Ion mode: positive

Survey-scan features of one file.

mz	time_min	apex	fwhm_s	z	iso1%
231.923	0.70	1.2e2	4	-	-
444.825	0.70	1.0e2	4	-	-
414.877	0.70	9.9e1	3	-	-
384.924	0.70	8.9e1	3	-	-
111.007	0.71	3.0e2	5	-	-
200.969	0.71	2.2e2	4	-	-
671.825	0.71	2.0e2	4	-	-
669.826	0.71	1.7e2	3	-	-
670.829	0.71	1.5e2	3	-	-
638.868	0.71	1.4e2	3	-	-
641.862	0.71	1.4e2	4	-	-
382.923	0.71	1.3e2	3	-	-
224.988	0.71	1.2e2	4	-	-
183.960	0.71	1.1e2	4	-	-
299.895	0.71	1.1e2	4	-	-
214.912	0.71	1.0e2	4	-	-
109.998	0.72	7.5e2	3	-	-
223.984	0.72	3.7e2	4	-	-
140.958	0.72	3.6e2	5	-	-
182.958	0.72	3.5e2	4	-	-
213.911	0.72	3.2e2	4	-	-
112.966	0.72	1.4e2	5	-	-
184.957	0.72	1.3e2	3	-	-
128.016	0.72	1.2e2	5	-	-
672.818	0.72	1.1e2	3	-	-
255.938	0.72	9.5e1	4	-	-
151.035	0.72	9.1e1	5	-	-
700.784	0.72	8.6e1	4	-	-
202.970	0.72	8.5e1	4	-	-
112.003	0.73	2.6e2	5	-	-
225.985	0.73	1.3e2	4	-	-
114.986	0.73	1.3e2	5	-	-
526.747	0.77	3.4e2	3	-	-
528.747	0.77	1.6e2	3	-	-
546.717	0.77	1.2e2	3	-	-
694.667	0.77	1.0e2	3	-	-
542.722	0.78	7.7e2	3	-	-
544.721	0.78	4.3e2	4	-	-
460.762	0.78	3.2e2	3	-	-
442.789	0.78	2.4e2	4	-	-
632.642	0.79	3.5e2	3	-	-
716.601	0.79	3.2e2	2	-	-
718.598	0.79	2.6e2	2	-	-
800.556	0.79	1.9e2	3	-	-
294.842	0.79	1.2e2	4	-	-
290.840	0.79	2.6e3	3	-	-
206.877	0.79	1.6e3	3	-	-
122.920	0.79	9.9e2	2	-	-
292.842	0.79	9.1e2	3	-	-
208.882	0.79	5.2e2	3	-	-
548.683	0.79	2.5e2	2	-	-
124.921	0.79	1.9e2	3	-	-
374.805	0.79	1.3e2	3	-	-
970.478	0.79	1.0e2	2	-	-
790.544	0.79	1.0e2	2	-	-
792.548	0.80	1.0e2	2	-	-
112.895	0.81	4.4e2	2	-	-
185.029	0.84	9.1e2	2	-	-
184.072	0.84	9.7e1	3	-	-
105.108	0.84	9.6e1	3	-	-
348.771	0.84	9.4e1	5	-	-
296.063	0.84	9.0e1	2	-	-
130.043	0.85	5.6e2	3	-	-
174.892	0.85	1.9e2	5	-	-
186.017	0.85	1.8e2	3	-	-
258.108	0.85	1.6e2	3	-	-
310.822	0.85	1.5e2	3	-	-
446.749	0.85	9.4e1	4	-	-
147.073	0.85	4.2e2	4	-	-
102.053	0.85	1.5e2	4	-	-
148.054	0.86	5.6e2	3	-	-
104.068	0.86	2.1e2	2	-	-
215.017	0.87	8.6e1	3	-	-
219.022	0.88	2.1e2	5	-	-
381.074	0.90	3.6e2	2	-	-
263.012	0.91	3.1e2	8	-	-
161.089	0.92	1.4e2	5	-	-
543.120	0.93	1.3e3	4	-	-
705.172	0.93	4.4e2	3	-	-
363.062	0.93	3.8e2	2	-	-
276.114	0.93	3.0e2	4	-	-
116.068	0.93	2.3e2	3	-	-
545.122	0.93	2.1e2	4	-	-
261.036	0.93	8.8e1	9	-	-
348.062	0.94	9.6e2	3	1	15
325.105	0.94	8.3e2	3	1	15
335.061	0.94	4.0e2	3	1	16
127.035	0.94	3.5e2	3	-	-
343.118	0.94	3.5e2	2	1	16
145.047	0.94	2.4e2	3	-	-
505.169	0.94	2.3e2	2	-	-
289.089	0.94	1.7e2	2	-	-
123.052	0.94	1.5e2	3	-	-
163.057	0.94	1.4e2	3	-	-
685.231	0.94	1.4e2	3	-	-
361.130	0.94	1.1e2	3	-	-
382.070	0.96	1.4e3	7	-	-
365.098	0.96	5.2e2	7	-	-
503.202	0.96	2.5e2	3	1	22
1065.295	0.96	2.4e2	4	1	42
1407.415	0.96	1.9e2	3	1	54
1750.530	0.96	1.1e2	4	-	-
1749.504	0.96	9.5e1	4	-	-
381.056	0.96	3.6e3	9	-	-
383.071	0.96	1.0e3	8	1	17
723.185	0.96	5.7e2	5	1	25
476.154	0.96	1.4e2	8	-	-
738.145	0.96	9.2e1	4	-	-
460.196	0.97	4.2e2	3	-	-
118.083	0.97	2.0e2	3	-	-
724.185	0.97	1.6e2	7	1	57
859.106	0.98	1.5e2	3	-	-
1543.329	0.98	8.3e1	4	-	-
797.117	0.99	1.1e2	4	1	30
1201.221	0.99	9.3e1	5	1	40
516.998	1.00	1.5e2	6	-	-
242.988	1.14	1.6e2	9	-	-
460.197	1.29	7.9e1	4	-	-
118.084	1.30	1.6e2	4	1	7
219.096	1.31	1.3e2	3	-	-
349.068	1.32	2.4e2	3	-	-
146.091	1.32	9.1e1	2	-	-
161.090	1.33	1.3e2	4	-	-
150.056	1.42	1.9e2	6	1	11
133.029	1.42	1.2e2	3	-	-
381.079	1.49	1.2e2	8	-	-
169.009	1.50	1.8e2	7	-	-
242.988	1.51	1.7e2	8	-	-
165.050	1.78	5.1e2	6	-	-
123.040	1.78	4.8e2	6	1	13
643.164	1.80	5.0e2	5	1	29
322.079	1.80	4.5e2	4	2	27
130.048	1.81	1.3e2	16	-	-
332.129	1.82	2.0e2	4	-	-
613.149	1.87	8.5e2	3	1	27
136.074	1.87	2.1e2	5	-	-
355.069	1.87	1.4e2	4	-	-
307.072	1.88	7.1e2	4	1	30
182.075	1.88	5.9e2	4	-	-
484.109	1.88	2.2e2	4	-	-
307.578	1.88	2.1e2	4	-	-
346.051	1.88	1.1e2	3	-	-
183.082	1.88	9.3e1	4	-	-
289.966	1.88	8.2e1	3	-	-
101.021	1.89	2.0e2	4	1	7
407.995	1.89	1.1e2	3	-	-
348.067	1.95	3.3e2	4	-	-
132.097	1.96	3.5e2	4	-	-
269.104	1.98	3.6e2	3	-	-
136.059	1.98	3.1e2	3	-	-
121.062	1.98	8.4e1	3	1	13
152.053	2.04	1.0e2	2	-	-
132.096	2.05	5.3e2	3	-	-
346.113	2.11	1.5e2	2	-	-
229.150	2.16	1.7e2	3	-	-
420.101	2.20	9.5e1	4	-	-
349.987	2.52	5.1e2	2	1	24
167.088	2.55	1.5e2	3	-	-
120.074	2.55	5.5e2	3	1	14
137.056	2.59	8.6e1	3	-	-
179.066	2.59	8.6e1	3	-	-
384.111	2.64	1.9e2	2	-	-
308.084	2.72	1.3e2	4	-	-
219.130	2.74	1.3e2	3	-	-
404.145	2.78	1.7e2	3	1	20
308.088	2.79	1.1e2	5	-	-
203.135	2.86	9.0e1	3	-	-
235.143	2.91	8.3e1	3	-	-
474.167	2.93	5.6e2	3	-	-
319.132	2.93	1.2e2	3	-	-
501.114	3.07	1.2e2	4	-	-
235.141	3.10	1.5e2	2	-	-
448.188	3.15	5.7e2	3	1	28
188.065	3.20	4.9e2	3	1	15
205.093	3.20	1.8e2	3	-	-
307.164	3.24	1.4e2	5	-	-
561.235	3.26	4.0e2	2	1	32
231.165	3.35	1.4e2	4	-	-
611.159	3.51	9.1e1	4	-	-
158.960	3.52	9.2e1	77	-	-
347.127	3.56	1.2e2	2	-	-
438.187	3.57	1.5e2	3	-	-
581.133	3.61	5.0e3	2	-	-
582.145	3.61	1.9e3	3	1	28
580.135	3.61	1.3e2	2	-	-
563.130	3.61	1.1e2	3	-	-
1162.292	3.61	9.6e1	3	-	-
177.052	3.66	1.3e2	5	-	-
177.054	3.67	1.2e2	4	-	-
401.158	3.71	8.8e1	3	-	-
408.174	3.77	2.5e2	3	1	18
595.149	3.79	1.4e2	4	-	-
1741.415	3.80	2.8e2	3	1	95
1215.192	3.80	1.4e2	3	1	49
583.358	3.80	1.4e2	3	-	-
581.110	3.81	7.2e3	2	-	-
582.144	3.81	4.4e3	4	1	34
1161.276	3.81	3.7e2	3	1	59
563.131	3.81	2.6e2	4	1	33
579.124	3.81	1.8e2	4	-	-
613.132	3.81	1.8e2	7	1	35
580.136	3.82	2.3e2	5	-	-
406.163	3.84	1.1e2	5	-	-
406.158	3.85	1.2e2	12	-	-
408.172	3.86	2.6e2	3	-	-
581.130	3.86	5.4e3	3	-	-
634.059	3.86	8.5e1	7	-	-
245.183	3.87	9.9e1	2	-	-
1145.285	3.88	1.1e2	4	-	-
547.135	3.89	1.5e2	3	1	30
565.142	3.91	3.9e3	4	1	47
611.143	3.93	5.3e3	2	-	-
612.156	3.93	1.9e3	3	1	31
449.100	3.93	1.5e2	3	-	-
665.070	3.93	1.0e2	5	-	-
643.139	3.93	9.0e1	3	-	-
664.059	3.94	1.3e2	3	-	-
515.133	3.95	1.4e2	2	1	25
727.197	3.98	1.8e2	3	1	40
422.151	3.98	8.1e1	4	-	-
595.158	4.00	2.2e2	3	-	-
337.054	4.03	1.6e2	6	1	28
1183.207	4.06	1.3e2	3	1	53
567.342	4.06	1.0e2	5	-	-
618.065	4.06	9.2e1	4	-	-
1151.277	4.06	9.0e1	4	-	-
566.146	4.07	4.8e3	4	1	33
1129.293	4.07	3.8e2	3	1	54
1693.427	4.07	3.2e2	2	1	88
548.137	4.07	1.4e2	4	-	-
566.672	4.08	1.2e2	4	-	-
245.183	4.08	8.9e1	5	-	-
340.066	4.09	7.8e2	4	-	-
341.076	4.09	1.9e2	3	-	-
730.041	4.09	1.6e2	4	1	70
727.197	4.09	9.7e1	3	1	33
1068.101	4.10	8.5e1	3	-	-
611.153	4.11	2.0e2	3	1	21
437.982	4.11	9.0e1	4	-	-
449.095	4.13	1.8e3	2	1	31
565.129	4.17	5.7e3	2	-	-
566.148	4.17	2.5e3	4	1	29
547.135	4.17	2.7e2	4	1	31
587.128	4.17	1.3e2	7	-	-
610.253	4.25	9.0e1	4	-	-
236.174	4.26	4.8e2	3	-	-
595.146	4.30	5.6e3	3	-	-
596.160	4.30	2.1e3	3	1	30
433.106	4.30	2.0e2	5	-	-
648.070	4.30	1.4e2	3	-	-
617.136	4.30	1.2e2	3	-	-
649.074	4.30	1.1e2	4	-	-
480.214	4.35	7.5e2	3	1	28
757.184	4.39	6.9e3	3	1	44
179.069	4.39	1.2e2	4	-	-
197.080	4.39	8.3e1	3	-	-
756.181	4.40	8.6e1	3	-	-
811.110	4.40	8.2e1	3	-	-
787.192	4.42	7.4e3	3	1	36
482.231	4.43	7.0e2	3	1	32
819.187	4.43	8.9e1	3	-	-
678.088	4.43	8.2e1	5	-	-
625.162	4.44	4.9e3	4	1	42
535.137	4.46	6.5e2	3	1	28
480.215	4.47	6.0e2	3	1	33
771.197	4.51	8.2e1	3	-	-
482.232	4.52	4.5e2	3	-	-
801.209	4.52	1.1e2	2	-	-
683.134	4.53	6.2e2	4	1	28
625.168	4.55	9.9e1	3	-	-
433.106	4.57	3.9e2	3	1	24
757.188	4.59	1.7e2	3	-	-
787.199	4.60	1.4e2	4	1	36
347.163	4.63	2.0e2	3	1	22
339.065	4.64	4.6e2	3	-	-
311.126	4.66	1.6e2	3	-	-
341.134	4.66	1.4e2	3	-	-
323.129	4.66	1.2e2	4	-	-
520.187	4.66	8.5e1	4	-	-
503.184	4.67	5.0e2	3	-	-
757.186	4.67	4.8e2	3	1	43
323.120	4.67	1.1e2	4	-	-
538.225	4.67	1.0e2	3	-	-
147.040	4.69	2.5e2	3	-	-
331.150	4.70	1.1e2	3	-	-
463.117	4.73	3.5e2	3	1	23
449.099	4.74	2.4e2	4	1	23
339.069	4.75	2.5e2	3	1	17
147.041	4.85	1.3e2	3	1	8
823.190	4.85	1.1e2	4	-	-
801.199	4.85	9.9e3	3	-	-
802.217	4.85	3.7e3	3	1	33
855.125	4.85	8.4e1	3	-	-
741.192	4.87	4.6e3	3	1	37
177.052	4.87	9.9e1	5	1	19
772.205	4.88	4.6e3	4	1	32
493.124	4.88	9.3e2	3	1	28
331.073	4.88	9.2e2	3	-	-
793.183	4.90	1.2e2	4	-	-
655.177	4.92	4.8e2	3	1	32
347.070	4.92	1.2e2	3	-	-
385.127	4.92	9.3e1	4	-	-
301.065	4.93	8.9e1	4	-	-
515.144	4.95	1.3e2	3	-	-
671.174	5.00	1.5e2	3	1	41
347.076	5.00	1.2e2	4	-	-
639.180	5.04	1.5e3	3	1	32
609.169	5.07	1.1e2	4	-	-
578.143	5.10	2.0e2	4	-	-
347.073	5.10	8.4e1	3	-	-
577.147	5.11	6.7e2	4	1	30
317.026	5.12	2.0e2	5	-	-
625.167	5.12	4.1e2	3	1	31
741.192	5.13	6.7e2	4	1	39
801.215	5.16	2.3e2	4	1	39
771.202	5.18	7.5e2	4	1	37
353.080	5.24	5.7e2	3	-	-
859.181	5.27	4.1e2	3	1	47
494.121	5.30	1.7e3	4	-	-
985.246	5.30	1.4e3	3	1	48
495.134	5.30	4.9e2	3	1	22
1038.159	5.30	1.1e2	3	1	82
331.077	5.30	9.8e1	4	-	-
353.084	5.31	2.9e2	3	1	17
592.047	5.32	8.1e1	5	-	-
214.176	5.33	2.9e2	4	-	-
463.116	5.33	2.8e2	4	1	28
829.168	5.33	1.2e2	5	1	40
191.140	5.36	8.8e1	3	-	-
659.188	5.47	1.7e2	3	-	-
744.201	5.51	1.1e2	3	-	-
831.221	5.51	4.7e2	2	1	53
745.197	5.52	1.2e2	3	-	-
331.079	5.52	1.0e2	4	-	-
493.125	5.53	7.1e2	4	1	27
689.196	5.54	1.2e3	4	1	35
719.207	5.54	5.3e2	3	-	-
754.240	5.54	8.9e1	4	-	-
759.202	5.54	8.5e1	3	1	44
659.185	5.64	3.0e2	4	1	34
719.210	5.65	1.8e2	4	1	36
801.210	5.68	5.1e2	3	1	48
689.195	5.72	1.5e3	4	1	36
771.209	5.75	1.1e2	4	1	32
213.143	5.78	8.3e1	3	-	-
411.031	5.78	4.6e2	3	-	-
579.124	5.81	1.5e2	4	-	-
557.156	5.83	2.2e2	3	-	-
699.175	6.05	1.6e2	4	-	-
689.193	6.16	8.3e1	6	1	43
399.194	6.33	1.5e2	3	-	-
481.307	6.33	9.9e1	3	1	28
761.215	6.41	1.0e3	4	1	40
557.156	6.41	4.8e2	3	1	29
801.210	6.41	2.4e2	3	1	42
796.250	6.41	2.1e2	4	1	46
158.959	6.58	1.4e2	35	-	-
599.289	6.99	1.1e2	5	-	-
599.300	7.00	1.0e2	4	-	-
497.136	7.04	9.1e1	6	-	-
331.074	7.09	7.2e2	4	1	23
527.148	7.12	3.5e2	4	1	32
351.207	7.17	6.5e2	4	-	-
275.194	7.17	5.9e2	4	1	25
293.207	7.17	3.8e2	5	-	-
710.356	7.17	3.6e2	3	1	67
195.135	7.17	1.8e2	4	-	-
276.203	7.17	1.5e2	4	-	-
713.364	7.17	1.2e2	3	-	-
383.149	7.17	1.0e2	2	-	-
679.432	7.17	9.6e1	5	-	-
266.056	7.17	8.9e1	5	-	-
352.216	7.18	1.4e2	5	-	-
527.145	7.31	2.6e2	4	-	-
527.150	7.31	2.5e2	4	-	-
165.126	7.53	1.1e2	4	1	14
147.114	7.53	8.5e1	4	-	-
307.086	7.59	1.1e2	5	1	24
266.057	7.59	1.0e2	5	-	-
714.390	7.60	4.0e2	3	1	70
295.222	7.60	3.8e2	4	1	23
195.134	7.60	2.8e2	4	-	-
277.212	7.60	2.6e2	4	1	22
385.162	7.60	1.1e2	5	1	23
307.081	7.60	1.1e2	5	-	-
683.464	7.60	9.1e1	3	-	-
481.308	7.60	8.5e1	4	-	-
149.132	7.61	8.1e1	5	-	-
158.958	7.64	1.1e2	4	1	12
269.080	7.70	1.9e2	5	-	-
271.081	7.70	1.6e2	5	1	16
162.134	7.70	1.1e2	5	-	-
482.224	7.70	8.9e2	3	1	49
179.135	7.70	6.7e2	4	-	-
161.126	7.70	5.3e2	4	-	-
485.232	7.70	2.1e2	4	1	31
238.063	7.70	1.7e2	7	-	-
180.144	7.70	1.4e2	4	-	-
227.126	7.70	9.6e1	5	-	-
749.292	7.70	8.1e1	4	-	-
